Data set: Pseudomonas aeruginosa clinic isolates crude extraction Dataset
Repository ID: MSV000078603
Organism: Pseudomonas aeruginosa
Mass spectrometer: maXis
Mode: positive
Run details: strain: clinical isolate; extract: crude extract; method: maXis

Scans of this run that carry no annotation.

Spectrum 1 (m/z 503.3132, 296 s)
53.0170: 3.9
95.0058: 3.9
130.8228: 4.1
143.1655: 3.8
197.8105: 3.8
210.1351: 3.9
219.7932: 4.8
229.1320: 3.9
230.1067: 4.0
242.1496: 10.4
244.1628: 100.0
245.1656: 20.3
246.1412: 8.5
258.1415: 10.1
258.1776: 5.2
259.1531: 4.0
260.1577: 88.5
261.1603: 17.1
272.1154: 4.2
281.3267: 4.5
314.1422: 3.9
315.1464: 4.0
338.1475: 4.3
351.6560: 4.5
372.1821: 4.4
396.2148: 4.8
437.6903: 4.1
501.2345: 3.9

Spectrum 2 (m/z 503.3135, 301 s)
162.0531: 2.4
242.1480: 3.6
244.1184: 2.4
244.1628: 100.0
245.1652: 18.4
246.1361: 2.2
256.1640: 2.1
258.1412: 5.4
258.1772: 9.4
260.1574: 65.9
261.1599: 12.0
262.1650: 2.1
332.1578: 2.6
414.8350: 2.3

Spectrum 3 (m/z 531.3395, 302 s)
155.0775: 8.7
183.1459: 8.4
210.1207: 8.2
229.1455: 11.2
230.1447: 13.4
235.1107: 16.3
244.1620: 9.3
266.1441: 9.5
271.1786: 10.5
271.2303: 9.6
274.1707: 8.5
286.1755: 27.4
288.1878: 21.9
290.1707: 10.0
302.1457: 10.7
316.1478: 8.8
395.4747: 9.2
398.9990: 8.0
413.8835: 8.5
421.6689: 7.7
425.0707: 14.7
448.7113: 8.8
488.9489: 8.4
492.3016: 8.3
506.8343: 9.0
513.3224: 15.1
515.3465: 9.1
531.3403: 100.0

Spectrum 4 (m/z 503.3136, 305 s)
242.1464: 8.0
244.1628: 90.1
245.1661: 26.0
246.1683: 2.9
258.1405: 4.9
258.1781: 4.3
259.1769: 2.3
260.1573: 100.0
261.1609: 16.0
262.1620: 2.1

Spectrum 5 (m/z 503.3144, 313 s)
242.1474: 5.3
244.1629: 100.0
245.1666: 19.5
246.1697: 2.1
258.1406: 9.1
258.1786: 15.2
259.1466: 2.9
259.1802: 4.6
260.1575: 60.7
261.1603: 13.3

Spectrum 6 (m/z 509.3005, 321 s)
139.1059: 2.1
144.1357: 2.1
209.1214: 2.1
215.0887: 2.1
238.1921: 2.3
244.1627: 8.1
245.1634: 3.9
246.1659: 3.2
258.1736: 2.1
262.1775: 2.0
264.9772: 2.4
266.1442: 100.0
267.1475: 18.5
268.1577: 2.6
284.1545: 10.2
286.9729: 2.0
297.8943: 2.6
308.8974: 2.1
312.9553: 2.9
339.2148: 3.1
347.7097: 2.4
354.1669: 2.4
363.8297: 2.3
395.2216: 2.0
408.1493: 2.1
413.0180: 2.5
415.1834: 2.6
432.1195: 2.7

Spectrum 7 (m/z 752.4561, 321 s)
114.9831: 2.9
185.1568: 3.0
197.7630: 2.8
244.1603: 6.0
245.1046: 2.9
260.1617: 3.7
266.1443: 100.0
267.1471: 19.5
284.1570: 14.6
285.1579: 5.2
295.1713: 2.8
335.1479: 2.8
355.1671: 2.7
382.2686: 2.7
384.7226: 5.7
385.7181: 3.8
385.9056: 3.0
388.2849: 3.0
391.7093: 3.0
393.7198: 3.2
394.2235: 8.7
395.7200: 2.9
466.3112: 2.7
506.7792: 2.9
509.2993: 6.1
523.0922: 3.0
528.6706: 3.4
713.9695: 3.2

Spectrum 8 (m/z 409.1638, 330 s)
196.9106: 9.5
203.0028: 9.2
203.9930: 9.8
211.1182: 10.5
232.9243: 22.4
242.9264: 9.2
272.8805: 9.5
274.8863: 12.6
275.8507: 9.5
282.0478: 9.5
286.8280: 9.5
312.3609: 9.5
315.1902: 10.7
321.2003: 48.9
322.2043: 14.9
339.1691: 23.2
339.2135: 59.7
340.2140: 10.4
343.1954: 16.1
352.8596: 9.9
357.2225: 23.5
358.2343: 9.9
360.2289: 9.5
366.8674: 9.5
368.9047: 12.3
392.1552: 10.4
407.6592: 10.5
409.1649: 100.0

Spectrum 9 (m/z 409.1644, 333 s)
74.8925: 11.2
176.0742: 10.2
186.0890: 13.0
207.8004: 10.2
224.9197: 12.2
244.1661: 12.4
245.1212: 11.4
258.1776: 9.7
276.8508: 10.6
293.8401: 10.4
307.0369: 10.2
308.7261: 10.4
316.8423: 15.2
318.6638: 11.6
321.2007: 28.9
328.9394: 10.1
332.7054: 10.7
332.8415: 15.8
335.1552: 12.0
339.2094: 89.3
340.2123: 22.3
343.0631: 11.1
352.8623: 15.2
353.2131: 9.9
357.2238: 27.7
358.2345: 9.9
370.8761: 14.2
409.1652: 100.0

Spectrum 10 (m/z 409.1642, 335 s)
130.0822: 10.0
132.1023: 10.4
221.0660: 10.2
224.8885: 10.2
228.7949: 11.7
235.0834: 10.9
247.1026: 10.2
271.0993: 10.2
274.8841: 15.2
302.9172: 10.5
316.0417: 10.2
316.8398: 13.0
320.1177: 10.4
321.2014: 21.7
323.8474: 10.2
332.8562: 11.0
339.2144: 44.5
340.2081: 12.7
341.2354: 17.8
352.8689: 21.3
353.8938: 12.0
355.1184: 12.4
357.2214: 27.2
358.2232: 11.9
368.8686: 12.7
370.8719: 24.4
371.8768: 12.5
409.1647: 100.0

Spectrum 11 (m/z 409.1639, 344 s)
95.0873: 7.9
189.1349: 8.3
209.9506: 7.3
232.9323: 7.2
243.8616: 7.9
256.8758: 7.2
280.1669: 7.4
280.9699: 8.1
293.8572: 7.5
309.1107: 9.5
310.9108: 9.3
316.8373: 12.1
320.2067: 7.7
321.2002: 24.6
321.2861: 8.4
322.2081: 20.3
323.2201: 7.6
325.0764: 7.4
332.8598: 8.9
334.8477: 7.9
339.2106: 32.6
350.8644: 11.7
356.1462: 7.5
357.2183: 36.9
358.2336: 7.2
360.1287: 7.9
370.8721: 20.6
409.1638: 100.0

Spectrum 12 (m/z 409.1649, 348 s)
162.8810: 6.8
194.9841: 7.0
251.9538: 7.7
273.8408: 8.1
284.9581: 6.7
289.1673: 8.2
292.8977: 8.3
299.1212: 6.6
302.1838: 6.6
307.1798: 8.2
314.8447: 6.9
316.8412: 10.8
320.8798: 8.4
321.2003: 18.9
322.2012: 8.2
322.3002: 9.2
334.8504: 6.5
339.2120: 32.2
341.8595: 6.8
349.0016: 6.6
350.8610: 7.1
352.8590: 7.5
355.0060: 7.9
357.2221: 17.3
359.2309: 8.4
368.8683: 6.6
370.8684: 7.3
409.1650: 100.0
